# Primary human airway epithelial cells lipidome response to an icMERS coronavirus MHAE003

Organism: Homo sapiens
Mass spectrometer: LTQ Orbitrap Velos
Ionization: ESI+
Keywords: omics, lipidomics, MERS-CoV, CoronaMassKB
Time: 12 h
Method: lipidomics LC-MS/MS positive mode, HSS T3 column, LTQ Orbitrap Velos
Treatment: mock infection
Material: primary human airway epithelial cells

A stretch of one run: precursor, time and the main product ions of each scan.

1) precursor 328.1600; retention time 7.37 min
123.9674 6
170.2171 7
179.2290 12
183.8668 6
185.0841 7
227.2568 6
230.2594 17
245.2278 29
246.2047 5
256.3046 14
282.3425 6
311.3740 100
312.3833 6
313.2961 20

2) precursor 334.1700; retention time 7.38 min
250.1185 100
306.1813 6

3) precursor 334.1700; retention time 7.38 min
250.2444 100
251.1736 19
316.3647 29
317.2894 7

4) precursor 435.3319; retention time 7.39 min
277.3313 32
324.3312 3
337.3201 3
373.3568 5
378.4263 36
390.4107 23
391.4350 100
417.7705 4
418.4999 20
419.3709 31

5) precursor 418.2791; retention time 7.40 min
138.9676 9
316.3706 11
333.3816 9
355.4211 55
358.4106 10
373.3987 76
374.4354 10
382.3921 15
383.4603 16
386.4095 24
387.4226 16
401.4032 100
403.1545 11
410.0670 13

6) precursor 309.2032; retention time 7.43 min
181.1408 6
207.1115 5
236.2590 7
239.2436 7
243.9838 5
249.3130 4
251.2416 22
253.0893 10
263.3211 6
267.3263 7
273.2772 9
277.2604 27
291.2759 100
292.2146 9

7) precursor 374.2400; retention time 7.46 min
139.1482 6
183.2219 5
291.2913 20
292.3250 48
293.3018 6
310.3148 4
311.3295 40
317.6946 9
318.3411 100
319.0580 21
328.2634 20
329.3472 82
330.3676 7
357.3857 27

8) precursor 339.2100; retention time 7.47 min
163.0726 15
245.1509 3
263.1615 100
309.2032 6
339.2135 30

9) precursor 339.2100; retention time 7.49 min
263.2964 100
265.3042 4
279.2805 8
283.2772 12
293.3226 10
307.2726 9
309.3283 12
321.3175 49
322.3431 4

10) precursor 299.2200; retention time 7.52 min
177.1806 5
183.2001 4
195.2234 20
201.2188 4
231.1882 10
237.2272 8
255.2854 4
281.3073 100
282.2388 9

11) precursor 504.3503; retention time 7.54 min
388.4056 57
390.4043 42
393.3877 51
406.4836 12
411.3508 56
429.3788 38
442.4718 12
445.3070 20
447.3954 41
460.3905 22
470.3799 100
473.3846 15
487.4712 39
488.4022 34

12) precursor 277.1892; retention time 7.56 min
109.1013 5
123.0803 7
137.0960 8
149.0233 18
149.0597 58
189.0910 7
203.1178 5
217.0856 41
217.1225 7
231.1380 7
233.1505 5
245.1508 100
259.1325 16
259.2054 7

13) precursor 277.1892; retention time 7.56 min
149.0757 25
155.1801 8
189.2174 7
203.2130 14
217.1665 35
219.2166 14
221.1962 9
231.1974 11
235.2564 8
241.2729 6
245.2077 54
249.2205 8
259.2650 100
260.2424 7

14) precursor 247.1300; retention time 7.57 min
125.0597 7
135.0804 6
147.0804 10
149.0597 22
149.0961 5
173.0959 6
189.1273 6
191.1065 5
201.1272 26
205.0857 6
219.1378 6
229.1222 17
229.1584 9
247.1329 100

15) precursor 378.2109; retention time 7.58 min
277.2462 3
319.3120 3
333.3503 5
343.3580 4
347.3936 7
361.4118 40
362.3950 100
363.1382 9

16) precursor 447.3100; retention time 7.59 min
344.4108 22
353.3651 24
360.3337 20
371.2188 13
387.3814 19
388.3931 11
389.4479 18
401.3875 30
402.3603 100
415.4068 35
428.4072 12
429.3990 94
430.4686 41
431.3351 39

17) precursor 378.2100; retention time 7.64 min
294.1894 100

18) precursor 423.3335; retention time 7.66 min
123.1168 6
140.1433 4
277.1908 100
350.2320 5
377.2628 11
378.2656 29

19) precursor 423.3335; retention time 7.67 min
377.4384 47
378.4006 100
379.2312 4
405.4285 9
406.4424 6

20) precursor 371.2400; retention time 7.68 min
181.1766 5
239.2097 18
255.2664 4
269.2940 4
297.2642 14
308.3682 6
311.3180 21
313.2570 4
325.2959 6
326.2535 100
326.8601 11
329.3019 5
339.3410 10
353.3277 40

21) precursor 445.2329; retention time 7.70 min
185.2031 15
271.3185 14
284.3047 19
311.3760 34
329.3265 17
371.1555 24
385.3024 26
387.4696 20
400.4262 36
410.4387 15
427.3590 54
428.5112 28
429.3303 100
435.4911 17

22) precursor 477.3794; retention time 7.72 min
140.1868 6
277.3081 20
337.4076 13
364.4503 78
376.4225 100
377.4208 85
378.4019 22
414.4638 5
419.4384 8
432.4379 15
445.5119 4
459.4656 11
460.4529 6

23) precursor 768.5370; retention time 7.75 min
232.0388 22
365.2045 29
376.4196 43
408.3592 25
425.5203 24
488.5911 24
572.4792 32
589.1005 21
652.6115 24
655.7480 20
724.4138 60
725.7642 19
750.6763 27
751.7955 100

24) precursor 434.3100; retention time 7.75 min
105.0698 100
105.0930 5
106.0732 41
107.0763 10
115.0801 6
121.0647 28
122.0683 12
129.0542 6
204.9616 6
276.0362 5
302.7079 5
354.1394 7
376.2592 92
434.3130 30

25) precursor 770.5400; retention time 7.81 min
526.4537 27
563.8347 29
565.7721 29
570.5743 29
650.6251 29
698.1362 49
707.3767 51
710.7128 43
712.7883 21
737.6405 22
740.4465 100
752.7644 89
753.6678 27
755.1526 31

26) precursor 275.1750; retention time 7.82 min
137.1414 5
149.0888 12
153.1752 7
177.2068 5
189.1388 12
215.2280 11
217.2434 24
219.1820 100
229.2372 7
231.2650 6
233.1127 13
247.1831 15
257.2254 49
258.2132 6

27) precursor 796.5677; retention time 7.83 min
228.2533 33
390.9255 43
416.3526 47
421.4693 100
485.4027 29
556.5038 43
589.8501 43
632.3565 34
656.6637 29
708.8074 44
720.2216 50
764.6642 66
778.6482 53
779.7152 27

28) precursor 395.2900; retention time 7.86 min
377.4243 11
378.4461 100

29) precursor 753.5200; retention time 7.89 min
109.9205 5
127.9363 7
207.9877 5
328.0609 8
369.1507 6
376.2586 73
377.2621 100
378.2654 55
536.2694 6
545.7272 7

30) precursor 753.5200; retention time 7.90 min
376.3832 62
377.3666 100
378.3858 61

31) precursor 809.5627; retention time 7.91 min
376.4216 34
416.3130 37
417.1532 8
432.4762 11
433.5102 10
434.3578 100
661.4827 7
689.3331 6
735.7191 6
749.6108 26
772.1487 6
778.0171 8
778.7992 9
791.6819 7

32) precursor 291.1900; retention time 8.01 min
149.1881 28
163.2023 6
175.2197 3
181.0104 4
191.2344 8
209.2382 60
210.0276 8
215.2175 5
217.2656 6
219.2671 12
259.3241 8
273.2760 100
274.2422 46
275.3220 8

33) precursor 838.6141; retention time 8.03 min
208.2416 29
463.4725 33
561.2792 15
631.8615 56
651.7751 28
653.8904 84
672.0341 14
737.4054 15
740.7623 32
750.4990 14
751.7717 100
782.0704 16
806.4596 25
821.8137 17

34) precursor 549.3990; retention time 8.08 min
174.2096 18
376.4368 56
377.4588 4
530.9587 6
531.6066 100

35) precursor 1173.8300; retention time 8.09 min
409.0191 21
508.8817 21
569.3417 45
766.8053 62
797.2535 100
810.6353 18
835.5538 29
934.4977 26
1013.7169 60
1069.7290 23
1075.8376 31
1099.5222 20
1130.2495 39
1156.0111 38

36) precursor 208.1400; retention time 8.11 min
83.0882 4
109.1430 8
125.1003 23
126.1283 23
134.1305 4
150.1799 24
151.1597 43
164.1124 12
180.1704 44
181.1295 4
185.1823 5
190.1896 100
191.2280 34
195.1516 4

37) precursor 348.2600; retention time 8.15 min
136.0614 4
163.1114 10
209.1280 8
222.1228 3
264.1341 10
292.2016 73
306.1812 6
348.2637 100

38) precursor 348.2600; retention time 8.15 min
163.1779 32
188.2359 6
246.2678 6
247.9535 6
264.2183 100
265.2321 19
292.2542 68
302.3300 6
306.3168 40
312.3826 11
316.3681 20
320.3474 8
330.3602 78
331.3043 11

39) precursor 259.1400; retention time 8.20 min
137.0794 8
138.1695 4
185.2242 7
203.1949 22
217.2263 100
231.2857 5
241.2846 14
242.2264 3

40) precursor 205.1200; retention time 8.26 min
163.1176 100
163.9365 4
173.1715 3
176.1709 5
178.1708 5
187.2186 97
203.2032 5

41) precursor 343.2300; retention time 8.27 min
185.2141 6
245.2561 6
271.3187 5
283.3247 17
297.2084 10
325.3494 100
326.3824 10

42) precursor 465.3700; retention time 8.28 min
285.3017 3
335.3700 4
353.3899 6
376.4382 62
377.3963 100
378.4162 75
405.4301 6
409.1146 7
420.4606 8
429.4889 5
433.4494 9
447.5170 34
448.4239 3

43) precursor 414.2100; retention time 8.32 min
223.1667 10
226.2630 9
269.2596 9
279.3011 10
309.3225 10
311.3279 17
330.3976 10
339.4099 12
351.4041 71
369.3742 58
379.4550 24
382.4117 10
396.4604 84
397.4148 100

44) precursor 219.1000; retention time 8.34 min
119.1510 6
135.1259 25
145.1276 5
149.1073 11
150.0264 4
162.1348 4
191.2053 100
192.1786 49
193.2154 3
201.1253 68
201.9108 8

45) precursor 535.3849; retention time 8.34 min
142.1227 100
160.1332 66
376.2599 14

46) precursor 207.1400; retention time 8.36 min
95.1204 7
107.1456 10
113.1143 11
119.1429 9
125.1488 4
137.1754 28
147.1748 20
149.1965 100
151.8388 4
164.9445 44
190.1576 9

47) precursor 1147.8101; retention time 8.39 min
407.8536 50
472.5201 53
568.2877 78
632.5934 51
742.7297 58
759.1161 48
771.4956 50
858.7828 55
910.8307 47
961.3047 77
979.6333 65
1060.8092 50
1103.9962 57
1130.0699 100

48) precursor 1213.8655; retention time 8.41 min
281.7635 28
437.2738 28
524.1193 27
876.9861 22
940.9594 44
1025.0552 29
1105.9197 22
1126.9209 57
1129.0159 30
1178.1508 40
1182.3073 22
1188.9961 36
1196.1586 100
1197.3142 61

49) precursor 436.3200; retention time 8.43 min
352.3062 4
376.3849 22
377.4167 100
378.4469 14
418.4563 19
419.3741 86

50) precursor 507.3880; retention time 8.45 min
353.3527 4
368.4391 5
376.3893 16
395.3719 100
396.1324 5
456.5032 4
489.4518 10
507.3809 20

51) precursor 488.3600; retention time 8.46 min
362.3163 3
376.4326 100
407.3243 4
425.4683 4
428.5013 3
453.5452 3
470.3997 19
471.5025 7

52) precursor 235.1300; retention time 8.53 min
113.0944 3
149.1351 4
179.1656 20
217.2202 100
217.8538 9

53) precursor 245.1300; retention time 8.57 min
123.1663 8
135.0537 12
149.1140 27
162.1318 25
163.0508 8
165.1889 9
173.2051 13
187.1934 67
189.1729 59
203.2318 59
217.2318 100
227.2401 72
228.0711 15
243.2249 12

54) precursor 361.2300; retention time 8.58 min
303.3444 37
304.3498 100
305.3470 44

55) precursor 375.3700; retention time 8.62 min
209.2347 9
275.2703 4
293.2870 100
294.0466 4
302.3626 49
359.4299 7

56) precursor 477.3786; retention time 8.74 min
209.1711 12
376.4478 100
377.4424 63
378.4590 14
390.4614 5
432.4620 5
459.5109 8

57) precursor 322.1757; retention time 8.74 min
208.1087 5
210.1854 5
238.2246 10
246.2717 11
248.2770 8
263.3294 5
264.3279 7
266.2315 20
289.2450 4
290.3636 60
291.3600 11
303.3382 21
304.3479 100

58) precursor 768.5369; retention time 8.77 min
208.1199 39
393.4263 56
450.4615 32
465.4527 27
478.5469 39
531.4062 55
581.4221 39
601.8709 63
674.1141 28
679.5275 32
705.7184 31
750.9835 56
751.7145 59
759.6914 100

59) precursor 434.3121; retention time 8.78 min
97.0892 5
140.9148 6
201.2482 7
248.0478 7
322.3311 6
323.1312 18
334.9557 42
335.7741 6
371.4463 9
372.3067 6
384.9699 8
398.3360 5
416.4496 100
417.4349 27

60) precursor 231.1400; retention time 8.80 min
109.0886 34
149.1639 21
161.8722 5
171.1369 4
173.2003 19
175.1727 100
175.8668 6
189.1650 49
203.1726 44
213.2379 33

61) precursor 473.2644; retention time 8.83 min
253.3010 14
374.3879 100
409.4421 23
410.4836 11
413.4391 14
415.4819 10
417.4177 42
426.4788 18
427.4534 10
428.4794 9
438.4938 9
454.4873 25
455.4348 59
456.4251 23

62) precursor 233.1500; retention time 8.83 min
135.1182 36
149.1731 33
161.1336 5
163.0763 6
173.1777 8
177.1132 10
187.1529 7
191.2042 6
205.2225 14
215.2313 100
216.0887 5

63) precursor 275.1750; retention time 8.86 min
125.1076 14
135.1657 17
149.1356 100
151.1974 14
153.1326 48
171.1977 20
175.1985 15
177.2212 15
201.2332 25
229.1836 71
230.0977 13
232.0769 19
233.2802 44
248.2209 13

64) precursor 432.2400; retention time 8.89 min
209.2345 5
321.0584 9
323.1701 5
329.1801 8
369.4105 34
374.4432 34
376.4582 12
387.4159 35
396.3240 7
397.4055 7
400.4286 14
413.5023 5
414.4577 77
415.4053 100

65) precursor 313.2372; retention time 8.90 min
121.1295 7
131.1722 6
143.0380 15
151.1815 29
163.0965 9
171.1910 39
199.1017 6
253.3037 39
255.3065 37
257.1924 18
267.2866 91
281.3394 23
283.3120 100
296.2711 48

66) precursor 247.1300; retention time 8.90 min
149.0596 15
173.0958 15
175.1115 7
177.0908 19
189.1273 5
191.0699 6
191.1064 8
201.1272 100
203.1428 10
205.0857 5
219.1377 35
229.1220 19
229.1584 12
247.1328 90

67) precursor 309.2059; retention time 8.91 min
193.2075 4
195.1769 100
207.2142 15
235.1980 6
237.2763 11
249.2805 8
250.2967 6
251.2770 6
253.2215 8
263.2260 6
271.8668 4
273.2372 5
281.3081 4
291.2743 54

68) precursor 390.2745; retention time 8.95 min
306.3569 80
307.3422 37
308.3579 11
330.4062 5
333.7318 4
345.3380 10
372.4518 100
373.3080 9
374.3723 5

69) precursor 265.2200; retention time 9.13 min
97.1122 4
119.1475 4
125.0438 6
133.1160 6
137.1668 5
147.1372 3
163.1845 6
169.0914 4
189.2177 21
189.8938 4
209.2105 6
223.2387 5
247.2910 100
248.2111 6

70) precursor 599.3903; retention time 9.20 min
138.1081 27
210.2262 100
216.1544 51
298.2475 78
302.3198 24
385.3693 62
393.3599 5
416.3564 46
467.4710 86
525.5778 8
539.4501 10
541.5322 9
567.4379 10
581.5601 18

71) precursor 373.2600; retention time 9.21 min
209.0092 6
263.2719 8
283.3344 8
289.2576 7
290.3312 6
313.2756 6
316.3170 13
317.3125 22
318.2704 8
328.3884 25
337.2118 10
338.3794 11
355.4106 100
356.3061 71

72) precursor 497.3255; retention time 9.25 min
95.0861 5
123.0798 5
123.1168 5
140.1436 14
213.1472 5
325.1602 5
379.2789 5
383.2673 5
384.2706 18
385.2773 5
410.2204 100
437.3256 6
440.2077 8
460.7307 5

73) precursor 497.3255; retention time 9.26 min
308.9637 9
383.3892 11
384.3877 34
385.4276 10
410.3748 100
437.3961 23
439.5320 25
451.4258 12
452.4832 14
461.4598 8
465.4334 16
478.5578 15
479.5711 55
480.4894 24

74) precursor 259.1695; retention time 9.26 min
95.0855 30
135.0804 38
137.0960 35
149.0596 100
149.0960 17
175.1115 17
189.1272 44
201.1272 34
203.1064 65
203.1426 22
215.1428 55
217.1219 27
217.1584 74
241.1582 38

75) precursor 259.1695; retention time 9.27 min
137.1280 100
149.1293 32
165.1349 13
185.1496 13
189.1127 15
199.1892 9
201.1852 23
203.1988 53
215.2109 83
217.2509 95
222.8810 10
231.1970 23
241.2502 86
242.2372 10

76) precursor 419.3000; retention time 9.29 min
165.1688 12
169.1874 4
335.3305 5
374.4142 100
375.4075 4
401.3289 13

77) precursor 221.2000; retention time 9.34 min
121.1046 32
123.1325 30
125.1413 23
133.1717 19
137.1127 22
145.0681 5
147.1476 23
151.1851 36
163.2013 100
165.1527 83
175.1903 73
177.1816 38
178.1595 11
204.1447 14

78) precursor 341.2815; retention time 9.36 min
132.1019 6
149.0597 6
151.0518 8
210.1851 100
212.1433 5
248.2008 10
265.2273 10
266.2114 55
268.2062 16
273.1249 6
283.2379 49
291.2426 6
292.2273 8
309.2539 16

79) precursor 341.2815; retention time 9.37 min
74.0891 7
132.1151 100
182.1652 4
191.1812 17
211.0507 12
225.0760 10
239.2905 6
257.2947 8
273.2867 48
281.2928 22
285.3058 15
292.3082 9
310.2141 49
322.7843 10

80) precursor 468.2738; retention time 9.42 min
384.3192 15
405.4635 24
408.3354 17
409.4832 16
410.3908 39
411.3314 10
422.4028 19
423.4026 60
432.4305 14
435.4132 11
436.5186 17
449.4802 49
450.4367 100
451.3777 32

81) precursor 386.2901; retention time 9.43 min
255.2704 55
256.1571 3
323.3032 100
341.3698 41
369.4409 7

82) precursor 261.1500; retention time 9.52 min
139.1237 18
149.0992 11
185.2064 14
197.2530 9
198.2516 10
201.2377 12
203.1953 23
205.1616 11
215.2108 27
217.1989 10
219.1906 7
233.2863 21
243.2238 100
243.9031 10

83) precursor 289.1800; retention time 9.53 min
149.1078 18
163.0980 5
165.2157 4
167.1711 8
201.2048 5
229.2891 16
233.2851 9
243.2538 11
245.2412 7
247.2321 9
259.2841 6
261.2766 12
271.2948 100
272.1867 8

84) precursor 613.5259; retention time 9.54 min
124.1119 2
138.1277 3
140.1433 48
474.3911 70
501.4019 4
613.5271 100

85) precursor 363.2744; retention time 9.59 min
163.1845 9
209.2648 100
247.3000 14
289.3630 11
290.3489 4
291.3285 43
303.3637 45
306.3482 6
317.3484 5
327.3332 7
344.4238 5
345.3673 67
346.3823 16
348.4006 25

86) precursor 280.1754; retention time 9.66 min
89.0418 32
145.0810 100
149.1706 6
151.0548 19
205.0232 10
206.2461 17
207.1316 23
222.2683 11
232.1804 23
233.2324 6
244.3026 6
248.2820 6
262.3185 79
263.1989 73

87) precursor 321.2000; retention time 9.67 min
154.1652 6
155.1939 5
245.2460 100
245.8806 13
289.2971 4
303.3711 42

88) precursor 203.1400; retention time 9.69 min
105.1392 11
111.1286 3
133.1028 39
135.1512 17
143.1137 44
144.0005 5
146.1531 4
147.1095 100
161.1301 75
161.9380 25
175.1952 79
184.1012 14
185.2086 71

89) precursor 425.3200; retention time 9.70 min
341.1497 7
351.3402 11
365.3520 33
367.3322 14
369.4262 15
378.4541 15
379.3496 13
380.4086 16
389.3397 13
392.3736 7
393.3656 25
407.3823 100
408.3157 14
410.4420 10

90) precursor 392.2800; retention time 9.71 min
308.3688 16
336.3261 11
373.4491 4
374.4134 100
375.0419 8

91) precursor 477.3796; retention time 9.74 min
102.1236 28
337.4189 22
364.4346 74
365.4059 33
376.3745 100
377.4007 28
390.4055 89
419.1711 30
431.4645 18
432.3711 38
445.5363 18
458.5551 21
459.4727 82
460.4116 49
